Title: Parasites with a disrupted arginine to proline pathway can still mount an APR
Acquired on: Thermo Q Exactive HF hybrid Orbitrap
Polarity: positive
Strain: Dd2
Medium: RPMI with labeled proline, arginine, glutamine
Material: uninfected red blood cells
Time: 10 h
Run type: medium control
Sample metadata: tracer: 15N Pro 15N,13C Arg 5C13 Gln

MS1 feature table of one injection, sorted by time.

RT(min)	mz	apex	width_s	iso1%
11.59	252.163	6.6e5	6	4
11.59	84.960	6.0e5	2	-
11.60	118.086	1.2e6	3	-
11.60	124.087	5.8e5	6	-
11.60	100.076	2.8e6	2	-
11.61	158.027	2.2e6	4	-
11.61	102.128	8.0e5	3	-
11.61	130.159	7.7e5	4	-
11.62	84.960	7.3e5	5	-
11.63	141.000	7.9e5	2	-
11.63	125.986	1.8e6	1	-
11.63	167.013	6.6e5	3	-
11.64	118.086	1.2e6	1	-
11.64	358.246	4.6e5	6	-
11.64	146.165	8.8e5	6	-
11.65	102.128	7.4e5	2	-
11.66	158.027	2.9e6	3	-
11.66	216.085	1.8e6	4	-
11.66	141.000	9.5e5	2	-
11.66	231.116	9.5e5	24	-
11.67	118.086	1.3e6	3	-
11.67	182.985	1.3e6	1	4
11.67	172.133	1.0e6	3	-
11.67	130.159	7.6e5	3	-
11.67	144.982	7.4e5	2	-
11.67	141.959	1.7e6	1	4
11.68	100.076	3.1e6	4	-
11.68	124.087	5.9e5	2	-
11.68	125.986	1.6e6	3	-
11.69	158.027	2.5e6	4	-
11.69	74.096	2.1e6	3	-
11.69	141.000	7.6e5	2	-
11.70	144.982	6.5e5	2	6
11.71	216.085	1.6e6	5	-
11.71	141.000	8.1e5	2	-
11.71	130.159	6.5e5	1	-
11.72	124.087	5.5e5	1	-
11.72	196.170	3.2e6	9	-
11.72	125.986	1.6e6	1	-
11.72	118.086	1.3e6	7	-
11.72	102.128	7.9e5	4	-
11.72	84.960	6.3e5	1	-
11.73	130.159	7.7e5	2	-
11.73	144.982	5.6e5	7	-
11.73	124.087	5.1e5	2	-
11.74	100.076	3.1e6	4	-
11.74	141.000	7.7e5	1	-
11.74	74.096	2.3e6	3	-
11.75	125.986	1.7e6	2	-
11.75	102.128	8.0e5	2	8
11.75	199.188	6.2e5	4	-
11.77	172.133	9.5e5	2	-
11.77	146.165	9.1e5	6	-
11.77	130.159	7.8e5	1	-
11.77	167.013	6.7e5	7	-
11.77	124.087	6.0e5	3	-
11.77	163.133	5.1e5	7	-
11.78	158.027	2.1e6	2	-
11.78	216.085	1.4e6	3	-
11.79	196.170	3.1e6	2	-
11.79	130.159	7.4e5	2	-
11.79	118.065	6.1e5	7	-
11.79	124.087	5.5e5	3	-
11.79	74.096	2.1e6	2	-
11.80	158.027	1.9e6	1	-
11.80	199.189	5.5e5	4	-
11.80	125.986	1.6e6	4	-
11.80	172.133	9.3e5	2	-
11.81	167.013	5.8e5	2	-
11.82	158.027	2.1e6	2	-
11.82	194.115	4.3e5	1	-
11.82	141.000	7.6e5	3	-
11.82	118.065	5.9e5	2	-
11.83	74.096	2.1e6	2	-
11.83	125.986	1.7e6	2	-
11.83	118.086	1.3e6	2	-
11.83	130.159	7.7e5	2	-
11.83	172.133	9.5e5	3	-
11.84	196.170	3.0e6	2	-
11.84	231.116	7.8e5	2	-
11.84	163.133	4.5e5	1	-
11.85	125.986	1.7e6	1	-
11.85	102.128	7.8e5	3	-
11.85	144.982	4.6e5	1	-
11.86	199.189	5.9e5	3	-
11.86	124.087	5.7e5	3	-
11.86	141.959	4.6e5	4	4
11.86	118.065	6.3e5	5	-
11.86	118.086	1.2e6	3	-
11.86	102.128	7.5e5	2	-
11.87	158.027	2.5e6	4	-
11.87	216.085	1.5e6	5	11
11.87	141.000	8.3e5	5	-
11.87	141.959	5.3e5	7	-
11.88	100.076	3.3e6	4	-
11.88	125.986	1.6e6	3	-
11.89	84.960	6.6e5	10	-
11.90	74.096	2.0e6	2	-
11.91	102.128	7.7e5	3	-
11.92	158.027	2.2e6	2	-
11.92	74.096	2.1e6	4	-
11.92	146.165	9.1e5	4	-
11.93	125.986	1.7e6	2	-
11.93	172.133	9.7e5	2	-
11.93	130.159	8.1e5	7	-
11.93	102.128	7.5e5	1	-
11.93	144.982	4.2e5	29	-
11.93	118.086	1.3e6	4	-
11.93	214.093	4.1e5	2	-
11.94	196.170	3.3e6	6	-
11.94	100.076	3.2e6	1	-
11.94	199.189	5.8e5	3	6
11.94	125.986	1.6e6	2	-
11.94	118.065	5.9e5	3	-
11.94	163.133	4.6e5	2	-
11.94	158.027	2.1e6	3	-
11.94	216.085	1.3e6	3	-
11.95	196.170	3.0e6	3	-
11.96	118.086	1.3e6	3	-
11.97	100.076	3.1e6	5	-
11.97	172.133	9.7e5	2	-
11.97	146.165	8.5e5	2	-
11.97	125.986	1.6e6	2	-
11.98	124.087	4.6e5	2	-
11.98	102.128	7.6e5	3	-
11.98	199.189	5.3e5	2	8
12.00	196.170	3.1e6	2	-
12.00	124.087	5.8e5	3	-
12.00	473.119	5.5e5	6	15
12.01	74.096	2.1e6	2	-
12.01	125.986	1.6e6	1	-
12.01	118.086	1.3e6	2	-
12.01	172.133	9.4e5	1	-
12.01	141.000	7.6e5	1	-
12.01	130.159	7.3e5	2	-
12.01	158.027	2.1e6	4	-
12.01	216.085	1.4e6	2	-
12.01	84.960	6.3e5	10	-
12.02	141.959	4.3e5	3	5
12.03	125.986	1.6e6	1	-
12.03	146.165	9.4e5	3	-
12.03	167.013	6.6e5	7	-
12.04	187.225	1.4e6	1	-
12.04	118.086	1.3e6	2	-
12.04	179.128	9.3e5	4	-
12.05	172.133	9.8e5	4	-
12.05	102.128	7.6e5	5	-
12.05	163.133	4.5e5	6	-
12.06	196.170	3.2e6	6	-
12.06	199.189	6.0e5	3	-
12.07	158.027	2.1e6	2	-
12.07	74.096	1.9e6	4	-
12.07	141.000	8.3e5	5	-
12.07	130.159	7.6e5	4	-
12.09	125.986	1.6e6	2	-
12.09	172.133	9.9e5	1	-
12.09	130.159	7.9e5	2	-
12.09	163.133	4.6e5	3	-
12.11	158.027	2.2e6	3	-
12.11	216.085	1.5e6	11	-
12.11	231.116	8.6e5	35	-
12.11	185.128	5.0e5	1	18
12.12	100.076	3.2e6	3	-
12.12	74.096	2.0e6	4	-
12.12	172.133	9.5e5	2	-
12.12	141.959	5.1e5	9	4
12.13	125.986	1.6e6	1	-
12.14	84.960	6.5e5	3	-
12.14	100.076	2.9e6	1	-
12.14	167.013	6.7e5	9	-
12.14	199.189	5.8e5	8	7
12.14	124.087	5.5e5	9	-
12.14	163.133	5.1e5	3	-
12.15	172.133	1.0e6	4	-
12.15	102.128	7.3e5	5	-
12.16	118.086	1.3e6	2	-
12.16	130.159	7.9e5	6	-
12.16	196.170	3.1e6	5	1
12.16	100.076	3.0e6	2	-
12.17	125.986	1.6e6	4	-
12.17	100.076	2.8e6	2	-
12.17	74.096	2.0e6	2	-
12.17	146.165	9.9e5	15	-
12.19	74.096	2.0e6	5	-
12.19	118.086	1.3e6	1	-
12.19	118.065	6.0e5	6	-
12.20	214.093	5.6e5	1	-
12.20	163.133	4.3e5	2	-
12.21	100.076	3.1e6	3	6
12.24	130.159	7.4e5	2	-
12.24	124.087	5.8e5	2	-
12.25	100.076	3.0e6	2	-
12.25	158.027	2.3e6	7	-
12.25	216.085	1.4e6	5	-
12.26	118.086	1.2e6	2	-
12.26	141.000	8.2e5	6	-
12.26	84.960	6.7e5	16	-
12.26	118.065	6.1e5	4	-
12.28	102.128	7.2e5	3	-
12.29	100.076	2.9e6	1	-
12.29	163.133	4.9e5	2	-
12.29	100.076	3.0e6	6	-
12.29	125.986	1.5e6	1	-
12.29	199.189	5.5e5	5	-
12.30	130.159	7.8e5	6	-
12.32	158.027	2.2e6	3	-
12.32	216.085	1.4e6	4	-
12.33	125.986	1.6e6	2	-
12.33	167.013	5.8e5	8	-
12.33	124.087	5.2e5	9	-
12.33	100.076	3.0e6	2	-
12.33	118.086	1.2e6	2	-
12.34	125.986	1.5e6	2	-
12.34	172.133	9.8e5	4	-
12.35	216.085	1.4e6	1	-
12.35	141.000	8.3e5	3	-
12.36	102.128	7.4e5	2	-
12.36	118.065	6.1e5	2	-
12.36	125.986	1.4e6	1	-
12.37	74.096	1.9e6	8	-
12.37	199.189	5.9e5	4	7
12.38	141.959	4.2e5	6	5
12.38	196.170	3.2e6	14	0
12.38	100.076	3.2e6	3	-
12.38	146.165	8.2e5	2	-
12.38	214.093	5.1e5	2	-
12.39	125.986	1.5e6	2	-
12.40	158.027	2.2e6	2	-
12.40	216.085	1.5e6	3	-
12.40	141.000	8.9e5	7	-
12.40	118.065	6.4e5	3	-
12.41	100.076	3.1e6	2	-
12.41	172.133	1.0e6	3	-
12.41	146.165	8.9e5	2	-
12.41	130.159	8.1e5	3	-
12.42	125.986	1.5e6	4	-
12.42	130.159	8.0e5	1	-
12.43	199.189	5.9e5	4	7
12.43	216.085	1.5e6	4	-
12.44	74.096	1.9e6	4	-
12.44	130.159	8.0e5	5	-
12.45	158.027	2.5e6	7	-
12.46	100.076	3.1e6	6	-
12.47	118.065	6.3e5	6	-
12.49	167.013	5.8e5	5	-
12.49	163.133	4.8e5	4	-
12.50	84.960	6.7e5	8	-
12.50	125.986	1.6e6	2	-
12.50	172.133	1.0e6	4	-
12.50	100.076	3.0e6	1	-
12.50	102.128	7.1e5	4	-
12.51	216.085	1.3e6	2	-
12.51	141.000	7.7e5	4	-
12.52	74.096	1.9e6	4	-
12.52	172.133	1.0e6	1	-
12.52	163.133	4.5e5	2	-
12.54	158.027	2.1e6	3	-
12.54	216.085	1.3e6	3	-
12.54	199.189	5.9e5	4	-
12.55	100.076	3.0e6	2	-
12.55	172.133	9.8e5	2	-
12.55	118.065	6.0e5	1	-
12.57	141.959	5.0e5	7	-
12.57	102.128	7.0e5	3	-
12.57	196.170	3.2e6	11	-
12.57	172.133	1.1e6	3	-
12.57	163.133	4.5e5	3	-
12.58	100.076	3.1e6	1	-
12.58	216.085	1.4e6	2	-
12.58	141.959	8.3e5	4	-
12.58	118.065	6.4e5	3	-
12.58	182.985	6.1e5	2	5
12.58	144.982	4.3e5	1	-
12.58	141.000	8.0e5	4	-
12.59	158.027	2.3e6	3	-
12.59	74.096	1.8e6	2	-
12.59	231.116	8.7e5	11	-
12.59	84.960	6.5e5	2	-
12.59	199.189	5.4e5	1	-
12.59	118.086	1.3e6	2	-
12.60	100.076	3.0e6	1	-
12.60	146.165	8.6e5	3	-
12.60	84.960	5.8e5	2	-
12.61	74.096	2.0e6	4	-
12.61	125.986	1.6e6	2	-
12.61	102.128	7.1e5	3	-
12.61	167.013	6.1e5	11	-
12.62	118.065	6.0e5	2	-
12.63	100.076	3.2e6	4	-
12.63	196.170	3.1e6	9	-
12.63	125.986	1.6e6	3	-
12.63	118.086	1.2e6	1	-
12.63	130.159	7.5e5	1	-
12.63	163.133	5.4e5	8	-
12.64	141.000	9.2e5	1	-
12.64	158.027	2.5e6	2	-
12.66	182.985	4.7e5	4	-
12.66	124.087	5.3e5	15	-
12.67	144.982	4.0e5	5	-
12.67	216.085	1.7e6	5	-
12.67	141.000	9.6e5	3	-
12.68	100.076	3.1e6	4	-
12.68	182.985	4.9e5	2	-
12.68	74.096	1.8e6	1	-
12.68	118.086	1.3e6	5	-
12.68	172.133	1.1e6	12	-
12.68	84.960	6.5e5	6	-
12.68	144.982	4.1e5	1	-
12.69	100.076	2.9e6	2	-
12.69	118.065	5.7e5	2	-
12.71	125.986	1.6e6	3	-
12.71	130.159	8.5e5	7	-
12.71	167.013	4.8e5	1	-
12.72	74.096	1.8e6	3	-
12.72	146.165	8.8e5	7	-
12.72	141.959	7.5e5	2	-
12.72	102.128	6.9e5	4	-
12.72	182.985	5.2e5	2	-
12.72	84.960	6.5e5	4	-
12.72	118.065	6.5e5	3	-
12.73	124.087	4.3e5	2	-
12.75	100.076	3.0e6	4	-
12.75	141.959	8.9e5	2	-
12.75	144.982	5.1e5	4	-
12.75	125.986	1.5e6	2	-
12.75	124.087	4.7e5	1	-
12.75	118.065	6.1e5	2	-
12.76	100.076	2.9e6	2	-
12.76	74.096	1.8e6	2	-
12.76	141.959	9.1e5	2	-
12.77	118.086	1.3e6	4	-
12.77	182.985	7.6e5	3	-
12.77	167.013	5.9e5	8	-
12.78	146.165	8.4e5	4	-
12.78	118.065	6.0e5	3	-
12.79	125.986	1.5e6	6	-
12.79	182.985	5.6e5	3	-
12.80	100.076	3.1e6	1	-
12.82	216.085	1.6e6	4	-
12.82	124.087	4.4e5	4	-
12.82	100.076	3.1e6	2	-
12.82	118.086	1.2e6	3	-
12.82	141.959	6.7e5	2	-
12.82	118.065	6.2e5	1	-
12.83	158.027	1.8e6	2	-
12.83	74.096	1.7e6	1	-
12.83	102.128	6.9e5	3	-
12.83	163.133	4.8e5	4	-
12.83	144.982	4.3e5	8	-
12.84	100.076	2.9e6	1	-
12.84	231.116	9.9e5	20	-
12.84	118.065	6.0e5	2	-
12.86	84.960	6.4e5	7	-
12.86	102.128	6.5e5	2	-
12.86	182.985	5.7e5	4	-
12.86	124.087	4.5e5	1	-
12.87	158.027	1.7e6	1	-
12.88	158.027	2.5e6	3	-
12.88	216.085	1.7e6	6	-
12.88	100.076	3.0e6	1	-
12.89	146.165	8.3e5	5	-
12.89	102.128	6.0e5	1	-
12.89	125.986	1.5e6	2	-
12.89	118.086	1.3e6	1	-
12.89	130.159	8.5e5	6	-
12.90	100.076	3.0e6	2	-
12.90	74.096	1.7e6	3	-
12.90	102.128	6.7e5	4	-
12.91	100.076	3.2e6	2	-
12.91	118.065	6.5e5	5	-
12.91	124.087	4.7e5	4	-
12.92	172.133	1.0e6	6	-
12.92	196.170	3.1e6	1	-
12.92	118.086	1.2e6	2	-
12.92	146.165	8.5e5	2	-
12.92	182.985	6.3e5	4	-
12.93	196.170	3.0e6	1	-
12.93	158.027	2.4e6	2	-
12.93	118.065	6.1e5	1	-
12.94	146.165	8.7e5	1	-
12.94	74.096	1.9e6	1	-
12.95	167.013	6.1e5	4	-
12.95	118.086	1.3e6	2	-
12.96	100.076	3.1e6	1	-
12.96	74.096	1.9e6	4	-
12.97	216.085	1.5e6	2	-
12.97	84.960	6.5e5	3	-
12.98	146.165	8.7e5	4	-
12.98	118.065	6.0e5	2	-
12.98	141.959	9.1e5	6	-
12.98	182.985	7.3e5	4	-
12.98	167.013	5.6e5	9	-
12.98	124.087	5.0e5	2	-
12.99	231.116	9.6e5	4	-
13.00	141.000	8.5e5	8	-
13.01	125.986	1.6e6	4	-
13.01	118.086	1.2e6	2	-
13.01	102.128	6.6e5	3	-
13.01	144.982	4.3e5	7	-
13.03	196.170	2.9e6	1	-
